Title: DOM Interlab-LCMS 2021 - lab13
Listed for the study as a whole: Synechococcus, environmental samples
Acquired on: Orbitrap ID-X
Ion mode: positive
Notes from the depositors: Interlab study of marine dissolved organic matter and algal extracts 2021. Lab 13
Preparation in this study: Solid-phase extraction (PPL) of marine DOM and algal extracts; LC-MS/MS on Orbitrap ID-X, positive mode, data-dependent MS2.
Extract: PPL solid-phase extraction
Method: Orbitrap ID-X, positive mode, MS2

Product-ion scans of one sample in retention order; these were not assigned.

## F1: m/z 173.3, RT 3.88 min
m/z 55.1 (I 7.0)
m/z 67.1 (I 9.8)
m/z 79.1 (I 12.2)
m/z 81.2 (I 78.9)
m/z 83.1 (I 11.4)
m/z 85.1 (I 8.1)
m/z 85.1 (I 7.4)
m/z 109.2 (I 100.0)
m/z 111.2 (I 34.6)
m/z 127.2 (I 20.3)
m/z 137.2 (I 86.5)
m/z 155.2 (I 16.7)
m/z 173.3 (I 12.9)
m/z 173.3 (I 6.3)

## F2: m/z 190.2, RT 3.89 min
m/z 81.2 (I 37.6)
m/z 109.2 (I 44.8)
m/z 111.2 (I 24.4)
m/z 120.2 (I 12.6)
m/z 121.1 (I 4.7)
m/z 127.2 (I 20.4)
m/z 137.2 (I 100.0)
m/z 149.2 (I 34.6)
m/z 155.2 (I 65.4)
m/z 162.2 (I 21.9)
m/z 173.3 (I 79.3)
m/z 190.2 (I 9.9)
m/z 190.3 (I 4.5)
m/z 190.3 (I 11.2)

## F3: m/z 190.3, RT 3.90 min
m/z 81.2 (I 36.8)
m/z 83.1 (I 5.1)
m/z 109.2 (I 44.7)
m/z 111.2 (I 26.1)
m/z 120.2 (I 11.6)
m/z 121.1 (I 4.7)
m/z 127.2 (I 20.1)
m/z 137.2 (I 100.0)
m/z 149.2 (I 31.9)
m/z 155.2 (I 61.2)
m/z 162.2 (I 19.5)
m/z 173.3 (I 72.2)
m/z 190.2 (I 7.6)
m/z 190.3 (I 13.0)

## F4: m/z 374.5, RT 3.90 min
m/z 173.5 (I 100.0)
m/z 215.4 (I 19.9)
m/z 217.3 (I 20.9)
m/z 277.4 (I 28.1)
m/z 278.4 (I 25.4)
m/z 295.4 (I 22.0)
m/z 295.4 (I 30.2)
m/z 313.4 (I 24.8)
m/z 316.5 (I 21.2)
m/z 323.4 (I 46.6)
m/z 341.4 (I 28.6)
m/z 341.5 (I 28.7)
m/z 359.5 (I 33.8)
m/z 359.5 (I 27.2)

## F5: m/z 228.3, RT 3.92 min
m/z 80.1 (I 8.8)
m/z 93.2 (I 5.8)
m/z 95.2 (I 18.1)
m/z 119.2 (I 6.6)
m/z 122.2 (I 100.0)
m/z 123.2 (I 5.2)
m/z 136.2 (I 9.2)
m/z 150.2 (I 12.6)
m/z 154.2 (I 5.6)
m/z 154.3 (I 6.1)
m/z 182.3 (I 67.0)
m/z 196.3 (I 5.2)
m/z 228.3 (I 50.1)
m/z 228.4 (I 25.2)

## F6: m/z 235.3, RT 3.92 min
m/z 94.2 (I 2.8)
m/z 130.2 (I 25.2)
m/z 132.2 (I 18.2)
m/z 143.3 (I 2.5)
m/z 157.2 (I 18.2)
m/z 158.2 (I 61.8)
m/z 175.3 (I 100.0)
m/z 177.3 (I 2.8)
m/z 186.2 (I 3.5)
m/z 217.3 (I 10.6)
m/z 218.3 (I 6.5)
m/z 235.3 (I 35.0)
m/z 235.4 (I 14.0)
m/z 235.4 (I 3.1)

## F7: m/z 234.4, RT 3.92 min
m/z 130.2 (I 8.8)
m/z 132.2 (I 6.7)
m/z 146.2 (I 3.7)
m/z 157.2 (I 6.1)
m/z 158.2 (I 19.8)
m/z 174.3 (I 3.9)
m/z 175.3 (I 29.7)
m/z 202.3 (I 2.4)
m/z 216.3 (I 4.4)
m/z 217.3 (I 3.1)
m/z 218.3 (I 2.8)
m/z 234.3 (I 15.5)
m/z 234.4 (I 100.0)
m/z 234.4 (I 11.3)

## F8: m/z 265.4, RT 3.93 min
m/z 120.2 (I 6.5)
m/z 174.3 (I 12.8)
m/z 175.3 (I 6.9)
m/z 191.3 (I 6.8)
m/z 203.3 (I 14.0)
m/z 205.3 (I 7.8)
m/z 219.3 (I 16.9)
m/z 219.4 (I 24.6)
m/z 233.3 (I 9.4)
m/z 237.4 (I 22.9)
m/z 247.4 (I 38.1)
m/z 247.4 (I 64.3)
m/z 265.4 (I 100.0)
m/z 265.4 (I 88.7)

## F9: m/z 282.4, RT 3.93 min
m/z 131.2 (I 9.2)
m/z 149.2 (I 4.7)
m/z 176.3 (I 6.7)
m/z 204.3 (I 9.1)
m/z 208.3 (I 5.6)
m/z 220.3 (I 9.0)
m/z 232.3 (I 5.1)
m/z 236.4 (I 6.2)
m/z 264.4 (I 23.3)
m/z 264.4 (I 7.9)
m/z 282.4 (I 31.5)
m/z 282.4 (I 100.0)
m/z 282.5 (I 22.2)
m/z 282.5 (I 5.9)

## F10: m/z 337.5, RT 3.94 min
m/z 161.3 (I 6.8)
m/z 173.5 (I 4.0)
m/z 247.4 (I 6.5)
m/z 261.4 (I 7.1)
m/z 275.4 (I 8.6)
m/z 291.4 (I 3.5)
m/z 292.4 (I 2.6)
m/z 293.4 (I 2.8)
m/z 305.4 (I 12.7)
m/z 319.4 (I 10.8)
m/z 320.4 (I 4.2)
m/z 337.5 (I 100.0)
m/z 337.5 (I 21.2)
m/z 337.6 (I 6.7)

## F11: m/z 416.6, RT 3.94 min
m/z 173.5 (I 33.4)
m/z 275.4 (I 22.7)
m/z 317.4 (I 32.6)
m/z 321.4 (I 29.2)
m/z 335.4 (I 60.9)
m/z 353.5 (I 35.8)
m/z 363.5 (I 70.1)
m/z 381.5 (I 30.0)
m/z 381.5 (I 100.0)
m/z 399.5 (I 56.1)
m/z 416.6 (I 26.0)
m/z 416.6 (I 44.6)
m/z 416.6 (I 30.3)
m/z 416.7 (I 56.5)

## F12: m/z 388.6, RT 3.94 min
m/z 89.1 (I 30.3)
m/z 133.2 (I 26.1)
m/z 239.4 (I 100.0)
m/z 240.4 (I 10.4)
m/z 289.4 (I 6.6)
m/z 307.4 (I 8.5)
m/z 325.4 (I 6.5)
m/z 335.4 (I 12.0)
m/z 353.4 (I 6.7)
m/z 353.5 (I 14.5)
m/z 371.5 (I 7.2)
m/z 388.5 (I 5.5)
m/z 388.6 (I 14.7)
m/z 388.6 (I 15.0)
